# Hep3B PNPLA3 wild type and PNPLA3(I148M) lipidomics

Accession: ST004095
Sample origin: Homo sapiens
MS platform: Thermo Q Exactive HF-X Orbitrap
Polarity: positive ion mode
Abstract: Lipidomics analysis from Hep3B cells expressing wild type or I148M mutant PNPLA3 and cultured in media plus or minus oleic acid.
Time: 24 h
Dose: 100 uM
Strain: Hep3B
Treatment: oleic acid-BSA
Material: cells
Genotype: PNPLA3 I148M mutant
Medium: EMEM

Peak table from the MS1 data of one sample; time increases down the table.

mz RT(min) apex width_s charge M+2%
887.7087 18.37 9.7e5 4 1 -
895.6797 18.37 9.3e5 7 1 -
687.5718 18.37 7.8e5 7 1 -
850.7490 18.37 6.3e5 8 1 -
866.7795 18.38 7.6e6 5 1 17
871.7357 18.38 3.8e6 6 1 -
883.7755 18.38 2.6e6 4 - -
864.7085 18.38 1.9e6 7 1 -
549.4878 18.38 1.8e6 7 1 -
945.6946 18.38 7.3e5 6 1 -
916.7388 18.40 4.1e6 8 1 23
662.6812 18.40 1.2e6 5 1 -
921.8199 18.40 1.0e6 7 - -
1445.9428 18.40 1.0e6 9 1 57
369.3515 18.41 2.4e6 10 - -
769.6313 18.41 2.0e6 16 1 15
898.7582 18.41 2.0e6 8 - -
1492.0091 18.41 1.7e6 14 - -
1423.9630 18.41 1.5e6 10 1 41
1084.8510 18.41 9.3e5 5 1 29
921.6952 18.41 6.6e5 8 1 -
785.6061 18.41 6.4e5 18 - -
820.7035 18.41 5.9e5 17 - -
971.7102 18.43 2.2e6 5 1 26
993.7690 18.43 1.3e6 10 1 40
987.6838 18.43 9.4e5 5 1 -
964.7962 18.46 3.6e6 5 1 -
1058.8357 18.46 2.3e6 6 1 31
1491.0057 18.46 2.0e6 13 - -
844.6793 18.46 1.8e6 7 - -
934.8040 18.46 1.4e6 13 1 30
813.6841 18.46 1.2e6 51 - -
908.7884 18.46 1.0e6 9 1 22
878.7246 18.46 8.2e5 10 - -
929.7572 18.46 6.8e5 5 1 -
814.6917 18.47 6.9e6 7 - -
898.7235 18.47 2.4e6 18 1 23
903.6624 18.47 1.3e6 4 1 30
819.6462 18.47 1.2e6 8 1 -
887.6907 18.47 1.2e6 4 1 -
696.6496 18.47 9.8e5 5 - -
605.5483 18.47 8.6e5 8 - -
909.7439 18.47 6.4e5 4 - -
910.7489 18.47 6.1e5 5 - -
1402.9753 18.49 1.1e6 9 1 44
776.7489 18.49 8.3e5 5 1 -
623.5025 18.49 7.2e5 7 - -
1467.0054 18.50 7.9e6 8 1 -
914.7804 18.50 5.6e6 7 1 -
945.7523 18.50 3.3e6 5 1 -
845.6609 18.50 2.2e6 9 1 -
992.7701 18.50 1.7e6 5 - -
905.7555 18.50 1.3e6 5 1 23
1450.9824 18.50 9.9e5 6 - -
920.7431 18.50 9.2e5 5 - -
879.7334 18.50 8.5e5 7 - -
961.7253 18.50 8.5e5 6 1 -
703.6547 18.50 8.0e5 23 - -
383.3305 18.52 2.9e6 5 1 -
861.6365 18.52 8.3e5 9 - -
1350.3725 18.52 5.7e5 4 - -
804.6825 18.53 2.0e6 22 1 19
367.3356 18.53 1.8e6 5 1 -
1428.9900 18.53 1.6e6 10 1 41
1351.3720 18.53 8.5e5 4 1 102
802.7645 18.53 6.2e5 9 1 -
923.7666 18.55 7.4e6 6 1 20
603.5345 18.55 3.4e6 16 1 -
897.7507 18.56 6.5e6 17 1 15
636.6651 18.56 5.8e6 5 1 11
945.8231 18.56 3.8e6 6 1 23
883.7754 18.56 3.4e6 5 1 23
601.5186 18.56 3.0e6 6 1 -
577.5189 18.56 2.6e6 16 1 -
857.7593 18.56 2.5e6 5 1 25
939.7397 18.56 1.7e6 6 - -
1018.7850 18.56 7.2e5 4 1 -
974.8364 18.56 6.4e5 5 1 -
913.7224 18.57 1.4e6 17 1 26
1364.9601 18.57 6.3e5 15 1 -
862.7490 18.59 3.7e6 6 1 -
836.7334 18.59 3.6e6 4 1 -
802.6945 18.59 8.1e5 10 1 -
551.5034 18.59 6.4e5 9 - -
921.6941 18.62 2.7e6 5 1 -
1373.9476 18.62 8.8e5 11 1 34
937.6684 18.62 8.8e5 5 1 -
678.6757 18.63 4.3e6 7 1 15
660.6651 18.63 3.2e6 7 1 17
700.6589 18.63 1.1e6 6 - -
1390.9753 18.65 5.5e6 11 1 36
872.7115 18.65 3.1e6 22 1 25
896.7385 18.65 3.1e6 9 - -
830.6980 18.65 1.7e6 26 1 18
911.7102 18.65 1.3e6 6 1 -
963.6841 18.65 1.3e6 6 1 -
1517.0216 18.65 8.9e5 8 1 -
847.6980 18.65 8.7e5 12 - -
998.7821 18.65 7.9e5 6 1 -
947.7100 18.66 3.2e6 7 1 23
880.7159 18.66 1.5e6 21 - -
1455.0053 18.66 1.3e6 11 1 41
932.8264 18.66 8.7e5 11 1 -
591.4982 18.66 8.7e5 6 - -
906.8089 18.66 8.6e5 11 1 -
885.6947 18.66 8.3e5 6 1 -
995.8418 18.66 7.5e5 5 1 -
1399.9637 18.68 2.8e6 11 - -
962.7808 18.68 8.2e5 4 1 -
839.7521 18.68 7.4e5 7 - -
916.7955 18.69 7.3e6 14 1 -
966.8119 18.69 3.2e6 9 - -
369.3514 18.69 3.1e6 8 1 -
795.6469 18.69 3.0e6 16 1 13
663.5709 18.69 1.1e6 5 1 -
811.6215 18.69 9.4e5 14 1 -
730.6147 18.69 7.5e5 4 1 -
967.8172 18.71 3.9e6 20 - -
845.6627 18.71 3.2e6 5 - -
973.7251 18.71 1.7e6 5 1 -
1421.9422 18.71 1.3e6 11 1 -
861.6368 18.71 1.1e6 5 1 -
726.6593 18.71 7.5e5 9 - -
295.2266 18.71 7.2e5 8 - -
757.6299 18.71 6.5e5 6 1 -
685.5538 18.71 5.8e5 7 - -
521.4564 18.72 8.9e5 9 - -
930.7565 18.72 8.1e5 6 - -
904.7384 18.72 6.4e5 11 1 -
783.6462 18.72 5.9e5 16 1 -
778.6915 18.74 4.3e6 17 1 18
752.6761 18.74 2.7e6 8 1 -
1400.9675 18.74 2.4e6 11 1 -
887.6524 18.74 2.4e6 7 1 -
881.7200 18.74 1.1e6 19 - -
871.6784 18.75 7.1e6 7 1 11
922.7528 18.75 2.4e6 8 - -
234.0972 18.75 8.9e5 107 - -
942.8106 18.77 6.0e6 6 1 -
1493.0215 18.77 5.5e6 11 1 -
573.4874 18.77 1.2e6 22 1 -
908.7730 18.77 7.4e5 6 - -
1425.9791 18.78 4.7e6 10 1 44
1447.9570 18.78 2.2e6 9 1 73
959.7422 18.78 1.3e6 4 1 46
904.7970 18.78 1.2e6 5 1 -
802.7649 18.78 7.4e5 5 - -
954.7891 18.80 5.0e6 6 1 47
948.7672 18.80 2.4e6 12 1 -
790.7599 18.80 1.7e6 5 1 -
547.4720 18.80 1.3e6 16 1 -
909.7461 18.80 1.1e6 8 1 -
878.7801 18.80 9.2e5 8 1 -
876.8027 18.80 6.9e5 5 - -
913.6682 18.81 3.5e6 10 1 28
928.7721 18.81 3.3e6 5 1 -
846.6957 18.81 2.0e6 23 - -
933.7259 18.81 1.0e6 4 - -
883.7331 18.81 9.0e5 16 1 -
931.7619 18.81 7.8e5 13 - -
934.7844 18.81 7.1e5 11 1 -
1425.3926 18.81 6.8e5 4 1 96
866.7779 18.83 3.3e6 6 1 -
577.5187 18.83 3.0e6 9 1 -
858.6912 18.83 1.8e6 7 1 -
828.7105 18.83 1.3e6 16 - -
1476.9961 18.83 8.8e5 13 - -
809.6616 18.83 6.7e5 14 - -
973.7256 18.84 4.1e6 5 1 29
989.6984 18.84 1.6e6 5 1 36
682.6138 18.84 1.5e6 5 - -
840.7620 18.84 9.9e5 7 1 -
1024.7964 18.84 7.5e5 5 1 -
995.7841 18.85 4.9e6 6 1 -
854.7239 18.85 3.2e6 12 1 -
947.7096 18.85 3.2e6 5 1 -
963.6842 18.85 1.6e6 5 1 -
1404.9900 18.85 1.3e6 11 1 50
599.5030 18.85 7.7e5 13 1 -
964.7957 18.87 4.0e6 5 1 -
994.7856 18.87 3.2e6 5 - -
1451.9942 18.87 2.9e6 10 1 46
938.7807 18.87 2.3e6 5 1 -
1473.9715 18.87 1.9e6 9 1 -
975.7866 18.87 9.4e5 9 1 -
923.7098 18.89 4.3e6 7 1 23
804.7114 18.89 4.0e6 22 1 -
880.7368 18.89 3.2e6 9 1 27
939.6844 18.89 1.5e6 6 1 33
488.4823 18.89 8.7e5 5 - -
994.8426 18.90 3.6e6 6 1 36
902.8179 18.92 1.1e6 4 - -
1020.7991 18.92 8.2e5 5 - -
920.8234 18.93 7.1e6 22 1 24
968.8255 18.93 4.6e6 8 1 32
603.5344 18.93 3.7e6 24 1 -
948.8443 18.93 1.0e6 21 - -
821.6629 18.95 5.9e6 6 1 -
894.8069 18.95 4.5e6 12 1 21
925.7765 18.95 2.5e6 31 1 -
